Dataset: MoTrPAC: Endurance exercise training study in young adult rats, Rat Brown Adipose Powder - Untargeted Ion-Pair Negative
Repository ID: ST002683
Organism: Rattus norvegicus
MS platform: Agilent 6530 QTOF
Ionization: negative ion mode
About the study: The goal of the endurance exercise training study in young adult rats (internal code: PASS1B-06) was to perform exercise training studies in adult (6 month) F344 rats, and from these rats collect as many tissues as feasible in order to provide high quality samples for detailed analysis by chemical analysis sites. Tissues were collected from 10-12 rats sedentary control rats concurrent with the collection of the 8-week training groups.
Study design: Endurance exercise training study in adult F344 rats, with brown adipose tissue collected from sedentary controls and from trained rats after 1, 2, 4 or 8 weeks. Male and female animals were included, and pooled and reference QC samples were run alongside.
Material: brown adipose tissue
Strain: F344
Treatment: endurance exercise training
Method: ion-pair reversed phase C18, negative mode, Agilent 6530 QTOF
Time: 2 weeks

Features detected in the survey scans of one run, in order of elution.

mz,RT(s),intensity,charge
354.083,132,5.7e3,1
733.244,132,5.5e3,1
392.153,132,5.3e3,-
586.180,132,4.8e3,1
568.224,132,4.5e3,-
548.153,132,4.1e3,1
689.281,132,4.0e3,1
361.141,132,3.7e3,-
504.195,132,3.6e3,-
783.224,132,3.3e3,1
715.281,132,3.3e3,-
429.100,132,3.2e3,-
886.320,132,3.2e3,1
250.952,132,3.1e3,-
519.119,132,2.9e3,-
265.044,132,2.9e3,-
437.166,132,2.7e3,-
936.296,132,2.5e3,-
163.040,132,2.3e3,-
501.141,132,2.2e3,-
904.287,132,2.2e3,-
498.175,133,1.0e4,1
562.206,133,8.5e3,1
633.279,133,8.3e3,1
583.300,133,6.7e3,-
639.297,133,6.4e3,-
427.102,133,6.3e3,-
589.319,133,5.9e3,1
601.272,133,5.1e3,-
339.164,133,5.0e3,-
469.136,133,4.5e3,-
836.339,133,4.3e3,-
520.157,133,4.2e3,-
442.262,133,4.2e3,-
451.161,133,3.8e3,-
701.234,133,3.5e3,1
342.173,133,3.4e3,-
786.355,133,3.3e3,-
531.195,133,3.3e3,-
854.308,133,2.9e3,-
502.190,133,2.8e3,-
492.240,133,2.8e3,-
739.260,133,2.6e3,-
751.211,133,2.5e3,-
603.270,133,2.5e3,-
349.117,133,2.2e3,-
792.374,133,2.2e3,-
754.350,133,2.2e3,-
595.338,133,2.2e3,-
304.103,134,1.1e4,-
457.180,134,3.6e3,-
638.093,134,3.1e3,1
551.144,134,2.6e3,-
644.209,134,2.4e3,-
507.159,134,2.4e3,-
387.188,134,2.2e3,-
622.213,134,2.2e3,-
672.194,134,2.2e3,-
584.185,134,2.1e3,-
662.180,134,2.1e3,-
398.062,135,3.6e3,-
449.082,135,2.8e3,-
473.062,135,2.3e3,-
551.139,136,2.6e3,-
386.108,136,2.3e3,-
326.987,136,2.3e3,-
236.003,137,3.9e3,-
470.056,138,7.7e3,-
381.009,138,5.8e3,-
546.041,138,5.4e3,-
534.086,138,5.4e3,-
446.067,138,4.2e3,-
628.045,138,3.8e3,-
458.103,138,3.6e3,-
480.985,138,3.3e3,-
610.077,138,2.4e3,-
548.040,138,2.4e3,-
506.024,138,2.3e3,-
523.157,139,1.0e4,1
376.098,139,6.6e3,-
605.160,139,5.0e3,-
529.176,139,4.6e3,-
464.038,139,4.6e3,-
289.080,139,3.1e3,-
539.018,139,2.8e3,-
705.135,139,2.3e3,-
687.162,139,2.1e3,-
294.095,140,8.9e3,-
388.052,140,8.5e3,-
246.028,140,5.5e3,-
617.114,140,5.1e3,-
676.233,140,4.4e3,-
517.140,140,4.1e3,-
218.111,140,3.6e3,-
543.127,140,3.3e3,1
770.189,140,3.2e3,-
312.070,140,2.6e3,-
600.250,141,5.9e3,-
759.260,141,4.0e3,-
390.050,141,3.8e3,-
465.145,141,3.7e3,-
519.248,141,3.5e3,-
670.214,141,3.2e3,-
460.128,141,3.2e3,-
613.203,141,2.8e3,-
918.358,141,2.6e3,-
592.127,141,2.5e3,-
461.122,142,6.3e3,-
435.038,142,5.8e3,-
383.143,142,5.7e3,1
576.160,142,5.2e3,-
765.279,142,5.0e3,-
308.045,142,4.8e3,-
524.264,142,4.5e3,-
594.135,142,3.8e3,-
534.211,142,3.6e3,-
418.068,142,3.2e3,-
766.386,142,2.9e3,-
188.046,142,2.7e3,-
912.334,142,2.7e3,-
577.218,142,2.7e3,-
779.230,142,2.5e3,-
613.311,142,2.5e3,-
761.257,142,2.3e3,-
553.082,142,2.3e3,-
683.276,143,1.1e4,1
380.177,143,1.1e4,-
595.338,143,9.5e3,1
215.065,143,8.7e3,-
671.322,143,8.4e3,1
907.426,143,7.7e3,1
818.380,143,7.1e3,1
748.329,143,6.9e3,1
836.353,143,5.9e3,1
605.287,143,5.9e3,-
371.188,143,5.5e3,-
689.295,143,5.3e3,1
606.183,143,5.1e3,1
445.193,143,4.9e3,-
299.138,143,4.5e3,-
288.181,143,4.5e3,-
599.270,143,4.4e3,-
824.399,143,4.3e3,-
913.445,143,4.3e3,-
812.360,143,4.1e3,-
1042.529,143,4.1e3,-
576.283,143,4.0e3,-
317.102,143,3.9e3,-
758.362,143,3.8e3,1
432.032,143,3.8e3,-
595.230,143,3.8e3,-
883.433,143,3.7e3,1
894.269,143,3.7e3,1
752.345,143,3.5e3,-
179.056,143,3.0e3,-
456.121,143,3.0e3,-
842.372,143,2.8e3,-
1048.546,143,2.7e3,-
901.489,143,2.6e3,-
457.124,143,2.6e3,-
598.270,143,2.5e3,-
900.285,143,2.5e3,-
767.279,143,2.4e3,-
695.224,143,2.4e3,-
768.293,143,2.4e3,-
604.082,143,2.3e3,-
680.266,143,2.3e3,-
965.436,143,2.2e3,-
1069.327,143,2.2e3,-
624.152,143,2.2e3,-
682.261,143,2.1e3,-
588.114,144,1.0e4,1
277.084,144,9.9e3,-
270.005,144,8.4e3,1
760.368,144,8.3e3,1
536.219,144,8.0e3,1
423.083,144,7.9e3,1
889.453,144,7.6e3,1
895.472,144,6.1e3,1
901.405,144,5.7e3,1
748.413,144,5.6e3,-
452.209,144,5.4e3,-
677.256,144,5.4e3,1
659.286,144,5.3e3,-
730.359,144,4.6e3,1
446.193,144,4.6e3,-
830.332,144,4.3e3,1
1060.502,144,4.1e3,-
723.219,144,4.1e3,1
1054.482,144,3.7e3,-
424.141,144,3.6e3,-
118.929,144,3.6e3,-
618.223,144,3.4e3,-
606.277,144,3.3e3,-
588.317,144,3.2e3,-
527.196,144,3.2e3,-
714.245,144,3.1e3,-
436.040,144,3.1e3,-
435.240,144,2.9e3,-
747.211,144,2.9e3,-
888.257,144,2.8e3,-
971.455,144,2.8e3,-
905.421,144,2.8e3,1
1047.345,144,2.8e3,-
1066.520,144,2.7e3,-
983.407,144,2.7e3,-
729.239,144,2.7e3,-
989.428,144,2.7e3,-
609.196,144,2.5e3,-
876.291,144,2.4e3,-
362.125,144,2.3e3,-
1062.500,144,2.3e3,-
730.291,144,2.3e3,-
200.057,144,2.3e3,-
441.256,144,2.3e3,-
848.303,144,2.3e3,-
910.234,144,2.2e3,-
596.132,144,2.2e3,-
735.175,144,2.2e3,-
762.267,144,2.1e3,-
612.202,145,9.0e3,-
136.108,145,8.9e3,-
570.143,145,7.0e3,1
561.171,145,5.7e3,1
115.921,145,5.3e3,-
368.077,145,5.2e3,-
741.193,145,4.7e3,1
588.211,145,4.5e3,-
558.163,145,4.0e3,-
303.044,145,3.0e3,-
753.331,145,2.9e3,-
577.161,145,2.9e3,-
696.277,145,2.8e3,-
841.263,145,2.6e3,-
745.200,145,2.4e3,-
777.234,145,2.3e3,-
417.065,146,1.1e4,-
99.926,146,1.1e4,-
594.230,146,1.0e4,-
114.934,146,7.9e3,-
535.111,146,4.8e3,-
614.200,146,4.6e3,-
747.306,146,4.5e3,-
549.215,146,4.5e3,-
110.025,146,4.1e3,-
741.288,146,3.5e3,-
111.021,146,3.2e3,-
528.200,146,3.2e3,-
439.053,146,2.4e3,-
696.207,146,2.2e3,-
447.172,147,1.1e4,-
541.129,147,8.2e3,1
623.134,147,4.8e3,-
688.187,147,4.5e3,-
694.206,147,4.5e3,-
499.069,147,4.2e3,-
517.041,147,3.9e3,-
487.134,147,3.7e3,-
430.079,147,3.2e3,-
670.120,147,2.8e3,-
519.038,147,2.6e3,-
625.200,147,2.6e3,-
652.147,147,2.6e3,-
547.149,147,2.5e3,-
389.055,147,2.5e3,-
643.172,147,2.4e3,-
625.133,147,2.2e3,-
360.998,148,9.5e3,1
132.924,148,8.4e3,-
100.934,148,5.2e3,-
599.142,148,3.3e3,-
478.142,148,3.2e3,-
699.117,148,3.2e3,-
371.083,148,2.9e3,-
303.943,148,2.8e3,-
505.087,148,2.6e3,-
512.081,148,2.6e3,-
472.125,148,2.5e3,-
466.036,148,2.3e3,-
385.946,148,2.3e3,-
452.083,149,1.0e4,1
325.065,149,7.8e3,-
458.102,149,4.2e3,-
528.068,149,3.6e3,-
472.054,149,3.3e3,-
345.992,149,2.9e3,-
646.020,149,2.8e3,-
401.051,149,2.5e3,-
554.127,149,2.5e3,-
634.060,149,2.5e3,-
705.136,149,2.3e3,-
554.056,149,2.3e3,-
506.022,149,2.3e3,-
359.004,150,8.2e3,1
534.085,150,6.9e3,-
552.059,150,5.4e3,-
610.070,150,3.2e3,-
61.989,150,3.0e3,-
423.032,150,2.8e3,-
441.008,150,2.6e3,-
710.047,150,2.6e3,-
449.978,150,2.5e3,-
564.014,150,2.5e3,-
588.026,150,2.3e3,-
382.983,150,2.3e3,-
494.071,150,2.3e3,-
616.088,150,2.3e3,-
143.992,151,4.6e3,-
548.037,151,3.0e3,-
628.044,152,3.8e3,1
412.068,152,2.7e3,-
206.011,152,2.2e3,-
400.979,153,4.2e3,-
394.962,153,3.4e3,-
173.014,153,2.2e3,-
367.973,153,2.1e3,-
374.993,154,9.5e3,1
236.972,154,7.8e3,1
392.965,154,7.3e3,-
316.979,154,7.1e3,-
456.995,154,6.7e3,1
638.973,154,5.1e3,1
482.982,154,4.1e3,1
492.949,154,3.3e3,-
217.854,154,3.1e3,-
529.924,154,2.7e3,-
518.953,154,2.5e3,-
582.006,154,2.4e3,-
223.020,154,2.4e3,-
714.959,154,2.2e3,-
550.955,154,2.2e3,-
587.004,154,2.1e3,-
474.968,155,8.5e3,1
158.939,155,7.9e3,-
580.985,155,3.9e3,-
387.027,155,3.3e3,-
658.942,155,3.2e3,-
249.979,155,2.9e3,-
410.940,155,2.9e3,-
616.927,155,2.7e3,-
627.020,155,2.1e3,-
463.012,156,8.8e3,-
480.985,156,8.7e3,-
545.015,156,3.8e3,-
296.900,156,3.6e3,-
532.924,156,2.9e3,-
554.873,156,2.7e3,-
478.980,156,2.6e3,-
396.877,156,2.6e3,-
512.933,156,2.4e3,-
720.971,156,2.4e3,-
632.955,156,2.3e3,-
650.930,156,2.2e3,1
436.074,156,2.2e3,-
538.998,157,5.2e3,-
340.995,157,4.2e3,-
562.987,157,3.7e3,-
494.937,157,3.3e3,-
352.947,157,3.1e3,-
556.971,158,8.0e3,1
574.949,158,5.0e3,-
498.983,158,4.7e3,-
621.000,158,3.7e3,-
416.978,158,3.7e3,-
576.941,158,3.6e3,-
510.934,158,3.3e3,-
511.950,158,2.9e3,-
640.969,158,2.6e3,-
552.886,158,2.2e3,-
398.982,159,9.2e3,1
516.954,159,5.6e3,-
476.964,159,4.7e3,-
422.998,159,4.4e3,-
434.951,159,4.3e3,-
291.989,159,3.7e3,-
318.976,159,3.7e3,-
505.000,159,3.6e3,-
534.922,159,3.3e3,-
305.023,159,3.3e3,-
656.951,159,3.2e3,-
598.957,159,3.1e3,-
450.924,159,2.6e3,-
614.923,159,2.6e3,-
460.911,159,2.2e3,-
592.938,160,3.4e3,-
378.904,160,3.1e3,-
435.964,160,2.3e3,-
436.946,160,2.3e3,-
370.918,160,2.2e3,-
472.865,161,2.4e3,-
452.920,161,2.3e3,-
314.872,161,2.2e3,-
368.923,162,2.7e3,-
234.865,162,2.3e3,-
210.922,163,2.6e3,-
267.936,163,2.3e3,-
440.969,165,2.2e3,-
305.023,178,4.0e3,-
327.005,178,2.7e3,-
307.019,178,2.1e3,-
